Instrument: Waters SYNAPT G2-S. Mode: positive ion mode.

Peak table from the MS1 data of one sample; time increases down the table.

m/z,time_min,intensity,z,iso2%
561.374,21.49,6.2e2,-,-
753.470,21.49,6.2e2,-,-
266.194,21.49,6.0e2,-,-
331.151,21.49,5.7e2,-,-
703.418,21.49,5.7e2,-,-
789.606,21.49,5.1e2,-,-
252.208,21.49,4.6e2,-,-
270.315,21.49,4.5e2,-,-
808.739,21.49,4.2e2,-,-
813.635,21.57,1.0e3,-,-
483.174,21.57,9.3e2,-,-
816.647,21.57,7.4e2,-,-
459.303,21.57,7.2e2,-,-
827.648,21.57,6.7e2,1,-
750.555,21.57,6.6e2,-,-
839.630,21.57,6.5e2,-,-
473.326,21.57,5.9e2,-,-
239.147,21.57,5.7e2,-,-
299.160,21.57,5.2e2,-,-
790.593,21.57,5.2e2,-,-
144.927,21.57,5.0e2,-,-
498.239,21.57,4.5e2,-,-
705.179,21.57,4.0e2,-,-
551.327,21.57,3.7e2,-,-
787.604,21.63,1.2e3,-,-
242.282,21.63,9.5e2,-,-
732.139,21.63,6.8e2,-,-
761.565,21.63,5.2e2,-,-
335.341,21.63,4.9e2,-,-
379.192,21.63,4.9e2,-,-
774.589,21.63,4.8e2,-,-
154.123,21.63,4.6e2,-,-
357.238,21.63,3.3e2,-,-
762.208,21.68,1.6e3,-,-
222.170,21.68,1.3e3,-,-
120.102,21.68,8.9e2,-,-
322.134,21.68,7.2e2,-,-
432.279,21.68,6.8e2,-,-
251.046,21.68,6.2e2,-,-
773.582,21.68,5.5e2,-,-
136.062,21.68,5.0e2,-,-
748.552,21.68,4.8e2,-,-
509.427,21.68,4.1e2,-,-
847.707,21.68,4.1e2,-,-
802.636,21.68,4.1e2,-,-
789.629,21.77,1.0e3,-,-
813.602,21.77,8.6e2,-,-
351.097,21.77,8.0e2,-,-
786.607,21.77,7.6e2,-,-
829.679,21.77,6.0e2,-,-
814.633,21.77,5.6e2,-,-
775.608,21.77,5.6e2,-,-
285.289,21.77,4.9e2,-,-
116.891,21.77,4.4e2,-,-
366.409,21.77,3.3e2,-,-
577.366,21.82,8.2e2,-,-
366.157,21.82,7.9e2,-,-
788.607,21.82,7.8e2,-,-
745.543,21.82,7.7e2,-,-
246.126,21.82,7.6e2,-,-
283.175,21.82,6.7e2,-,-
649.428,21.82,6.6e2,-,-
830.673,21.82,5.7e2,-,-
234.186,21.82,5.5e2,-,-
749.519,21.82,5.3e2,-,-
678.476,21.82,4.9e2,-,-
184.170,21.82,4.5e2,-,-
734.531,21.82,4.4e2,-,-
370.386,21.82,4.2e2,-,-
719.508,21.82,3.8e2,-,-
827.654,21.91,9.8e2,-,-
787.588,21.91,9.4e2,1,-
210.161,21.91,6.9e2,-,-
547.358,21.91,6.7e2,-,-
539.162,21.91,6.5e2,-,-
281.098,21.91,4.5e2,-,-
468.388,21.91,4.3e2,-,-
348.186,21.91,4.2e2,-,-
357.070,21.97,1.0e3,-,-
717.509,21.97,6.6e2,-,-
363.308,21.97,4.8e2,-,-
732.128,21.97,4.8e2,-,-
709.446,22.05,7.3e2,-,-
827.638,22.05,7.2e2,-,-
308.217,22.05,7.0e2,-,-
503.332,22.05,6.7e2,-,-
328.209,22.05,6.4e2,-,-
805.420,22.05,6.2e2,-,-
380.293,22.05,5.9e2,-,-
761.604,22.05,5.0e2,-,-
785.564,22.05,4.9e2,-,-
796.736,22.05,4.0e2,-,-
838.233,22.05,3.3e2,-,-
832.683,22.11,9.2e2,1,-
401.264,22.11,9.1e2,-,-
753.231,22.11,7.5e2,-,-
527.243,22.11,7.4e2,-,-
454.212,22.11,6.4e2,-,-
812.595,22.11,6.0e2,-,-
212.165,22.11,5.9e2,-,-
266.197,22.11,5.8e2,-,-
195.123,22.11,5.7e2,-,-
731.527,22.11,5.6e2,-,-
218.109,22.11,5.4e2,-,-
794.716,22.11,5.3e2,-,-
297.218,22.11,5.0e2,-,-
359.240,22.11,4.6e2,-,-
846.704,22.16,1.1e3,-,-
307.199,22.16,8.6e2,-,-
786.592,22.16,8.4e2,-,-
347.314,22.16,7.4e2,-,-
693.176,22.16,7.1e2,-,-
803.636,22.16,7.0e2,-,-
783.140,22.16,5.7e2,-,-
816.632,22.16,5.3e2,-,-
380.296,22.16,5.2e2,-,-
305.185,22.16,4.0e2,-,-
703.414,22.25,7.3e2,-,-
640.588,22.25,6.2e2,-,-
335.340,22.25,5.3e2,-,-
190.143,22.25,5.1e2,-,-
828.655,22.25,5.0e2,-,-
743.535,22.25,3.6e2,-,-
366.408,22.25,3.4e2,-,-
431.086,22.31,7.9e2,-,-
230.152,22.31,7.7e2,-,-
839.617,22.31,7.4e2,-,-
747.546,22.31,6.8e2,-,-
299.161,22.31,6.3e2,-,-
428.372,22.31,5.8e2,-,-
429.295,22.31,5.8e2,-,-
244.787,22.31,4.4e2,-,-
227.200,22.31,4.3e2,-,-
354.283,22.31,4.3e2,-,-
817.660,22.39,2.3e3,-,-
605.402,22.39,7.4e2,-,-
393.210,22.39,6.9e2,-,-
731.539,22.39,6.7e2,-,-
324.201,22.39,4.6e2,-,-
830.664,22.45,1.0e3,-,-
776.574,22.45,6.5e2,-,-
252.206,22.45,6.5e2,-,-
283.175,22.45,5.6e2,-,-
495.265,22.45,5.0e2,-,-
717.368,22.45,5.0e2,-,-
733.525,22.45,5.0e2,-,-
158.013,22.45,4.9e2,-,-
679.433,22.45,4.8e2,-,-
437.234,22.45,4.2e2,-,-
787.614,22.53,9.7e2,-,-
717.360,22.53,7.2e2,-,-
351.140,22.53,6.8e2,-,-
685.436,22.53,6.3e2,-,-
505.101,22.53,6.2e2,-,-
693.455,22.53,6.0e2,-,-
136.062,22.53,4.7e2,-,-
143.036,22.53,4.5e2,-,-
818.667,22.59,1.1e3,-,-
813.615,22.59,8.5e2,-,-
835.593,22.59,8.3e2,-,-
473.320,22.59,7.5e2,-,-
665.454,22.59,7.2e2,-,-
561.370,22.59,5.7e2,-,-
655.379,22.59,4.8e2,-,-
223.063,22.59,4.3e2,-,-
837.590,22.59,4.3e2,-,-
792.668,22.59,4.3e2,-,-
705.496,22.65,8.7e2,1,-
640.582,22.65,7.0e2,1,-
745.537,22.65,6.7e2,-,-
271.151,22.65,5.4e2,-,-
355.219,22.65,3.9e2,-,-
402.352,22.73,8.3e2,-,-
789.594,22.73,7.0e2,-,-
427.388,22.73,5.3e2,-,-
503.302,22.73,5.3e2,-,-
261.197,22.73,4.8e2,-,-
504.110,22.73,4.7e2,-,-
767.493,22.73,4.6e2,-,-
179.148,22.73,4.4e2,-,-
621.397,22.79,9.9e2,-,-
327.203,22.79,8.9e2,-,-
775.609,22.79,8.6e2,-,-
353.220,22.79,6.2e2,-,-
719.515,22.79,5.9e2,-,-
760.572,22.79,5.6e2,-,-
733.539,22.79,5.5e2,-,-
539.164,22.79,3.9e2,-,-
605.393,22.87,8.4e2,-,-
787.585,22.87,7.3e2,-,-
760.583,22.87,6.1e2,-,-
763.203,22.87,5.5e2,-,-
246.128,22.87,5.4e2,-,-
437.317,22.93,9.4e2,-,-
335.124,22.93,7.9e2,-,-
679.438,22.93,7.3e2,-,-
611.354,22.93,6.9e2,-,-
278.953,22.93,6.3e2,-,-
459.276,22.93,5.9e2,-,-
357.240,22.93,5.0e2,-,-
